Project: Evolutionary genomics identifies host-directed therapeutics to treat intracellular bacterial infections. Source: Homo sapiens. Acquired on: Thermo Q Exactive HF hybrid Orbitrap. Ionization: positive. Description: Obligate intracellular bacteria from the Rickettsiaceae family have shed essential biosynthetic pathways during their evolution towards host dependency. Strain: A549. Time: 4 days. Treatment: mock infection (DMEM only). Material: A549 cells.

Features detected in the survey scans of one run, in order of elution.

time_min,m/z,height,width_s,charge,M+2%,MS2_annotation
8.16,898.7269,4.6e7,6,1,19,PC 44:2; C52H100NO8P [M+H]+
8.16,843.7325,2.4e7,6,1,17,SM 44:1;O2; C49H99N2O6P [M+H]+
8.40,676.6607,1.6e7,5,1,13,Cer 44:2;O2; C44H85NO3 [M+H]+
8.45,650.6451,9.9e7,5,1,11,Cer 42:1;O2; C42H83NO3 [M+H]+
8.45,672.6269,3.1e7,6,1,11,
8.45,632.6345,3.1e7,5,1,-,
8.45,737.7494,1.2e7,6,1,15,C47H97N2O3+
8.45,751.7655,1.3e7,6,1,15,
8.47,634.6500,2.2e7,11,1,11,
8.79,900.7427,1.2e7,6,1,20,PC 44:1; C52H102NO8P [M+H]+
9.00,636.6661,1.9e7,6,1,10,
9.20,1364.9607,1.6e7,6,1,38,
9.21,764.6767,1.4e7,9,1,14,
9.22,1390.9765,8.3e7,7,1,38,
9.22,1395.9294,1.1e7,7,1,38,
9.26,790.6924,2.3e7,11,1,20,TG 46:3; C49H88O6 [M+NH4]+
9.30,1416.9911,5.5e7,7,1,41,
9.38,1443.0065,2.2e7,7,1,40,
9.41,866.7238,2.2e7,8,1,-,TG 52:7; C55H92O6 [M+NH4]+
9.41,816.7080,1.3e7,22,1,-,
9.47,892.7392,2.9e7,12,1,-,TG 54:8; C57H94O6 [M+NH4]+
9.52,885.6728,1.3e7,4,1,22,
9.53,863.6918,3.5e7,5,1,25,
9.53,908.7493,1.9e7,5,1,24,
9.54,880.7182,3.3e8,5,1,22,
9.54,964.8119,1.5e7,5,1,32,
9.54,950.7962,1.6e7,5,1,32,
9.58,1392.9914,3.6e7,7,1,41,
9.58,842.7235,2.0e7,10,1,-,TG 50:5; C53H92O6 [M+NH4]+
9.58,918.7549,1.9e7,14,1,-,
9.62,766.6922,5.3e7,7,1,16,TG 44:1; C47H88O6 [M+NH4]+
9.62,968.7704,1.3e7,5,1,-,TG 60:12; C63H98O6 [M+NH4]+
9.63,1419.0063,1.8e8,7,1,41,
9.63,1401.9804,1.7e7,7,1,-,
9.63,1423.9577,1.4e7,7,1,45,
9.63,994.7860,1.2e7,5,1,34,TG 62:13; C65H100O6 [M+NH4]+
9.64,794.7149,2.4e7,10,1,5,
9.68,792.7079,1.5e8,9,1,-,
9.68,876.8015,1.5e7,10,1,21,
9.69,1445.0218,8.2e7,8,1,43,
9.69,862.7863,1.7e7,10,1,-,
9.74,818.7236,1.8e8,11,1,19,
9.74,902.8173,1.6e7,11,1,25,C57H108NO6+
9.75,888.8021,1.8e7,11,1,-,
9.78,1471.0373,3.0e7,7,1,42,
9.82,1433.0219,2.3e7,7,1,40,
9.83,868.7391,3.5e7,6,1,-,TG 52:6; C55H94O6 [M+NH4]+
9.88,894.7550,1.1e8,9,1,-,
9.93,920.7706,1.4e8,9,1,-,
9.95,806.7237,1.3e7,12,-,-,TG 47:2; C50H92O6 [M+NH4]+
9.97,844.7392,1.1e8,18,1,-,TG 50:4; C53H94O6 [M+NH4]+
9.97,1421.0222,3.9e7,7,1,43,
9.97,947.7893,3.1e7,9,-,-,
9.99,946.7862,4.5e7,9,-,-,
10.00,1447.0379,1.6e8,7,1,43,
10.00,832.7392,2.4e7,10,1,-,TG 49:3; C52H94O6 [M+NH4]+
10.00,1430.0106,1.5e7,8,1,43,
10.01,870.7549,1.2e8,10,1,-,TG 52:5; C55H96O6 [M+NH4]+
10.04,858.7549,1.5e7,15,1,-,TG 51:4; C54H96O6 [M+NH4]+
10.07,896.7705,7.0e7,14,1,-,
10.07,1473.0534,4.4e7,7,1,44,
10.07,768.7080,2.3e7,5,1,15,
10.08,878.8166,1.7e7,8,1,23,
10.09,864.8021,2.2e7,7,1,20,
10.10,794.7238,2.0e8,7,1,16,
10.12,823.7496,1.9e7,10,-,-,
10.14,820.7395,5.1e8,9,1,18,TG 48:2; C51H94O6 [M+NH4]+
10.14,904.8329,3.9e7,10,1,25,
10.15,890.8178,5.1e7,9,1,19,
10.15,972.8020,1.2e7,14,1,-,TG 60:10; C63H102O6 [M+NH4]+
10.15,825.6947,1.1e7,10,1,22,C51H94O6 [M+Na]+
10.17,918.8420,1.1e7,17,-,-,
10.18,846.7552,5.8e8,11,1,20,TG 50:3; C53H96O6 [M+NH4]+
10.18,930.8487,3.9e7,12,1,25,
10.18,1461.0539,1.0e7,7,-,-,
10.19,916.8335,4.7e7,11,1,-,
10.20,954.7928,1.4e7,6,1,28,
10.23,851.7103,1.6e7,11,1,-,C53H96O6 [M+Na]+
10.26,872.7708,2.9e8,16,1,-,
10.26,942.8492,2.1e7,15,1,-,
10.26,956.8642,2.1e7,16,1,-,
10.30,808.7395,1.6e7,9,1,-,
10.31,1423.0378,1.5e7,6,1,-,
10.31,992.8648,1.2e7,6,1,-,
10.31,922.7864,1.9e8,7,1,-,
10.31,1449.0531,2.1e7,7,1,38,
10.32,1006.8802,1.1e7,6,1,-,
10.34,948.8020,1.5e8,7,1,-,
10.35,835.7586,2.8e7,9,1,-,
10.37,1475.0696,4.7e7,7,1,46,
10.37,834.7553,4.7e7,9,-,-,TG 49:2; C52H96O6 [M+NH4]+
10.39,974.8175,2.0e7,10,1,-,TG 60:9; C63H104O6 [M+NH4]+
10.40,860.7710,5.6e7,9,1,-,TG 51:3; C54H98O6 [M+NH4]+
10.43,898.7864,2.1e8,11,1,-,
10.43,982.8793,1.3e7,11,1,25,
10.44,854.7611,2.2e7,6,1,-,
10.44,968.8647,1.2e7,14,-,-,
10.48,924.8016,1.1e8,10,1,-,TG 56:6; C59H102O6 [M+NH4]+
10.48,880.7764,6.9e7,7,1,20,
10.48,886.7860,2.8e7,14,1,-,TG 53:4; C56H100O6 [M+NH4]+
10.49,906.7911,2.3e7,9,1,-,
10.50,796.7394,3.0e7,5,1,17,TG 46:0; C49H94O6 [M+NH4]+
10.51,829.7986,6.2e7,5,1,16,
10.51,892.8332,4.6e7,7,1,22,
10.51,907.8516,2.0e7,7,-,-,
10.53,853.7260,1.8e7,8,1,13,
10.53,822.7551,4.3e8,6,1,18,TG 48:1; C51H96O6 [M+NH4]+
10.54,906.8477,3.4e7,7,-,-,
10.55,918.8488,8.7e7,9,1,23,
10.55,932.8637,5.9e7,10,1,23,
10.55,878.8062,1.1e7,11,-,-,
10.55,848.7707,1.0e9,8,1,19,TG 50:2; C53H98O6 [M+NH4]+
10.55,549.4877,1.8e7,8,1,-,C35H66O5 [M+H-H2O]+
10.55,575.5035,1.7e7,9,1,-,
10.55,912.8017,1.6e7,14,-,-,TG 55:5; C58H102O6 [M+NH4]+
10.57,904.8319,1.5e7,10,-,-,
10.57,890.8030,1.1e7,9,1,-,
10.58,960.8867,1.3e7,10,-,-,
10.60,874.7863,9.4e8,9,1,21,
10.60,944.8645,7.0e7,10,1,-,
10.60,977.8365,2.2e7,16,-,-,
10.60,915.8126,1.6e7,8,1,-,
10.62,958.8797,5.3e7,11,1,-,
10.62,946.8728,1.7e7,15,-,-,
10.62,930.8480,1.3e7,9,-,-,C59H112NO6+
10.65,970.8803,3.0e7,13,1,-,
10.66,879.7418,1.5e7,13,-,-,
10.67,900.8020,3.9e8,14,1,-,
10.68,984.8951,2.1e7,15,1,-,
10.71,950.8171,5.6e7,20,1,-,TG 58:7; C61H104O6 [M+NH4]+
10.71,905.7572,1.1e7,12,-,-,
10.71,780.7445,1.1e7,8,1,20,C49H94O5 [M+NH4]+
10.72,976.8326,2.9e7,16,-,-,TG 60:8; C63H106O6 [M+NH4]+
10.74,836.7707,3.2e7,8,1,-,TG 49:1; C52H98O6 [M+NH4]+
10.75,906.7963,1.7e7,6,1,-,
10.78,862.7866,8.6e7,8,1,22,TG 51:2; C54H100O6 [M+NH4]+
10.78,806.7603,3.1e7,9,1,19,C51H96O5 [M+NH4]+
10.78,832.7759,2.9e7,10,1,23,
10.78,888.8021,7.9e7,9,1,23,TG 53:3; C56H102O6 [M+NH4]+
10.78,996.8958,1.3e7,11,-,-,
10.78,1010.9109,1.2e7,11,-,-,
10.80,926.8176,2.2e8,11,1,-,TG 56:5; C59H104O6 [M+NH4]+
10.83,952.8324,9.3e7,10,1,27,TG 58:6; C61H106O6 [M+NH4]+
10.86,882.7921,9.6e7,6,1,-,
10.87,908.8074,1.4e8,6,1,23,
10.87,934.8224,3.1e7,6,1,31,
10.87,858.7915,1.2e7,20,-,-,
10.88,978.8459,4.5e7,7,1,-,
10.88,914.8166,3.2e7,9,1,-,TG 55:4; C58H104O6 [M+NH4]+
10.90,1004.8630,1.5e7,11,1,-,C63H115NNaO6+
10.90,940.8328,1.6e7,10,1,-,TG 57:5; C60H106O6 [M+NH4]+
10.91,920.8646,4.8e7,6,1,22,
10.91,934.8788,3.5e7,6,1,26,
10.93,824.7709,1.7e7,6,1,18,
10.93,946.8800,8.9e7,8,1,25,C60H116NO6+
10.93,960.8949,5.9e7,9,1,26,
10.94,932.8636,1.7e7,8,1,-,
10.94,906.8395,1.3e7,8,-,-,
10.95,850.7863,5.1e8,6,1,20,
10.96,876.8021,1.2e9,7,1,20,TG 52:2; C55H102O6 [M+NH4]+
10.96,577.5190,2.4e7,7,1,9,C37H69O4+
10.96,917.8285,2.3e7,7,1,25,
10.96,881.7569,1.7e7,10,1,-,
10.96,603.5345,1.4e7,7,1,-,C39H71O4+
10.96,943.8448,1.3e7,7,-,-,
10.97,902.8175,8.3e8,8,1,23,TG 54:3; C57H104O6 [M+NH4]+
10.98,986.9111,3.6e7,11,1,29,
10.99,972.8955,5.7e7,9,1,22,
11.01,369.3517,2.6e7,5,1,5,C27H45+
11.01,907.7732,1.6e7,9,1,14,
11.02,884.8066,3.1e7,6,1,-,
11.03,998.9114,1.5e7,10,1,-,
11.07,928.8332,2.3e8,11,1,25,TG 56:4; C59H106O6 [M+NH4]+
11.08,1012.9267,1.3e7,10,1,-,
11.09,864.8015,2.7e7,9,1,20,TG 51:1; C54H102O6 [M+NH4]+
11.09,782.7602,1.1e7,5,1,19,C49H96O5 [M+NH4]+
11.11,808.7760,6.8e7,8,1,18,C51H98O5 [M+NH4]+
11.13,954.8490,1.2e8,10,1,27,TG 58:5; C61H108O6 [M+NH4]+
11.13,890.8176,6.6e7,8,1,21,
11.13,563.5404,1.3e7,8,1,-,
11.14,834.7917,1.3e8,8,1,19,
11.14,917.8367,3.4e7,8,1,-,
11.15,860.8074,7.0e7,9,1,23,C55H102O5 [M+NH4]+
11.15,918.8862,1.3e7,8,-,-,
11.15,904.8704,1.2e7,9,-,-,
11.17,916.8332,5.0e7,8,-,-,TG 55:3; C58H106O6 [M+NH4]+
11.18,980.8642,6.1e7,8,1,29,C63H114NO6+
11.20,1006.8788,2.4e7,10,1,-,C65H116NO6+
11.20,942.8481,1.7e7,11,1,-,TG 57:4; C60H108O6 [M+NH4]+
11.24,936.8395,4.4e7,6,1,-,
11.25,910.8242,4.9e7,7,1,-,
11.27,886.8227,3.2e7,11,1,-,
11.27,912.8369,2.7e7,13,1,-,
11.31,905.8367,3.3e8,7,-,-,
11.31,974.9117,4.2e7,7,1,28,
11.31,989.9301,2.8e7,7,1,10,
11.31,907.8435,2.7e7,7,-,-,
11.31,909.7885,1.2e7,9,-,-,C57H106O6 [M+Na]+
11.32,948.8957,2.6e7,6,1,22,
11.32,962.9102,2.3e7,6,1,-,
11.33,878.8180,2.7e8,6,1,21,TG 52:1; C55H104O6 [M+NH4]+
11.33,904.8335,5.4e8,7,-,-,TG 54:2; C57H106O6 [M+NH4]+
11.33,906.8402,1.2e8,7,-,-,
11.33,988.9267,4.0e7,7,-,-,
11.33,1000.9271,2.3e7,8,1,27,
11.35,930.8490,3.3e8,8,1,26,
11.35,1014.9425,2.1e7,9,1,28,C65H124NO6+
11.39,956.8646,1.1e8,10,1,28,TG 58:4; C61H110O6 [M+NH4]+
11.39,938.8542,1.6e7,11,1,-,
11.44,1032.8960,1.2e7,9,1,-,
11.45,982.8802,6.1e7,9,1,28,TG 60:5; C63H112O6 [M+NH4]+
11.45,563.5404,3.1e7,6,1,-,
11.46,836.8076,1.6e8,6,1,-,
11.46,863.8264,9.6e7,7,-,-,
11.46,537.5241,1.5e7,6,-,-,
11.46,932.9020,1.2e7,8,-,-,
11.46,589.5561,1.1e7,6,1,-,
11.46,841.7626,1.0e7,7,-,-,
11.47,920.9013,1.7e7,7,1,23,
11.47,906.8859,1.6e7,7,1,19,
11.48,862.8232,1.6e8,7,-,-,
11.48,810.7919,3.3e7,5,1,18,
11.48,864.8304,3.2e7,7,-,-,
11.48,838.8141,3.0e7,6,1,4,
11.49,1008.8956,3.5e7,7,1,30,C65H118NO6+
11.49,918.8475,2.4e7,7,1,19,
11.49,946.9172,1.3e7,8,1,-,
11.49,888.8388,4.0e7,11,1,29,C57H106O5 [M+NH4]+
11.49,944.8642,2.2e7,7,1,24,
11.52,1034.9098,1.1e7,15,1,-,
11.61,914.8545,2.6e7,8,1,24,
11.64,940.8699,1.2e7,10,-,-,
11.65,1042.9744,1.8e7,9,1,29,C67H128NO6+
11.66,932.8651,1.9e8,6,1,23,TG 56:2; C59H110O6 [M+NH4]+
11.67,958.8806,2.2e8,7,1,26,TG 58:3; C61H112O6 [M+NH4]+
11.67,906.8495,6.9e7,5,1,21,TG 54:1; C57H108O6 [M+NH4]+
11.67,1028.9588,1.6e7,8,1,-,
11.67,1002.9432,1.6e7,7,1,27,
11.67,1016.9580,1.7e7,8,1,29,
11.69,984.8960,9.7e7,8,1,30,TG 60:4; C63H114O6 [M+NH4]+
11.79,1010.9117,2.8e7,12,1,-,TG 62:5; C65H116O6 [M+NH4]+
11.82,1036.9271,1.6e7,9,1,-,C67H122NO6+
11.82,864.8394,7.0e7,5,1,21,
11.82,890.8550,5.2e7,5,1,24,C57H112NO5+
11.82,972.8962,2.1e7,6,1,-,
11.82,838.8236,1.9e7,5,1,17,C53H108NO5+
11.82,946.8798,1.6e7,6,1,24,C60H116NO6+
11.84,916.8704,2.3e7,8,1,26,
11.90,942.8859,1.2e7,8,1,-,C61H116NO5+
11.92,1056.9900,2.6e7,5,1,-,
11.93,986.9118,3.7e8,4,1,26,TG 60:3; C63H116O6 [M+NH4]+
11.93,960.8964,2.8e8,4,1,25,TG 58:2; C61H114O6 [M+NH4]+
11.93,1012.9272,1.1e8,6,1,32,TG 62:4; C65H118O6 [M+NH4]+
11.93,1071.0056,2.8e7,5,1,30,
11.93,1044.9895,2.4e7,6,1,29,
11.93,1030.9742,2.4e7,5,1,27,
11.94,934.8807,5.6e7,4,1,24,TG 56:1; C59H112O6 [M+NH4]+
11.98,1038.9426,3.1e7,7,1,-,C67H124NO6+
12.00,1000.9271,3.4e7,4,1,26,TG 61:3; C64H118O6 [M+NH4]+
12.00,1064.9570,1.6e7,5,1,-,
12.01,918.8858,4.3e7,4,1,25,C59H112O5 [M+NH4]+
12.01,974.9116,3.4e7,4,1,26,TG 59:2; C62H116O6 [M+NH4]+
12.01,892.8701,3.2e7,4,1,21,C57H114NO5+
12.01,944.9015,2.1e7,4,1,26,C61H118NO5+
12.03,948.8949,1.3e7,4,1,25,
12.04,1020.9339,3.3e7,3,1,-,
12.04,369.3518,1.1e7,3,1,-,C27H45+
12.06,1014.9430,2.8e8,4,1,29,TG 62:3; C65H120O6 [M+NH4]+
12.06,1085.0212,2.2e7,4,1,-,
12.06,1099.0368,2.2e7,4,1,31,
12.06,994.9210,1.3e7,3,1,64,
12.06,988.9276,3.0e8,4,1,26,TG 60:2; C63H118O6 [M+NH4]+
12.06,1040.9580,4.9e7,4,1,-,C67H126NO6+
12.06,1073.0211,2.8e7,4,1,29,
12.06,1059.0056,2.7e7,4,1,31,
12.08,962.9121,1.0e8,3,1,24,TG 58:1; C61H116O6 [M+NH4]+
12.08,1047.0048,1.1e7,3,1,23,
12.09,1066.9732,2.0e7,4,1,-,
12.11,1028.9576,1.7e7,4,1,30,
12.12,946.9171,4.2e7,3,1,23,
12.12,1002.9423,3.0e7,4,1,25,
12.12,972.9327,2.3e7,4,1,-,
12.12,920.9014,2.1e7,3,1,24,
12.12,976.9266,1.6e7,3,1,24,
12.14,1048.9637,1.6e7,4,1,-,C69H126NO5+
12.14,1042.9736,9.2e7,3,1,30,
12.14,1022.9492,2.9e7,3,1,-,
12.14,1068.9884,2.6e7,4,1,-,
12.15,1087.0367,1.5e7,3,1,35,
12.16,1016.9584,1.5e8,3,1,27,TG 62:2; C65H122O6 [M+NH4]+
12.16,990.9428,8.4e7,3,1,24,TG 60:1; C63H120O6 [M+NH4]+
12.16,1101.0522,1.5e7,3,1,31,
12.17,369.3518,1.3e7,2,1,-,C27H45+
12.18,1000.9633,1.4e7,4,1,-,
12.19,974.9483,4.6e7,3,1,26,
12.20,948.9327,2.5e7,3,1,24,
12.21,1097.0178,1.1e7,3,1,-,
12.21,1071.0043,2.5e7,3,1,31,
12.22,1044.9880,2.6e7,3,1,28,
12.23,1018.9718,1.3e7,2,1,29,
12.25,1002.9796,1.5e7,3,1,28,
12.26,976.9644,1.8e7,3,1,25,
12.26,1099.0353,1.5e7,2,1,34,
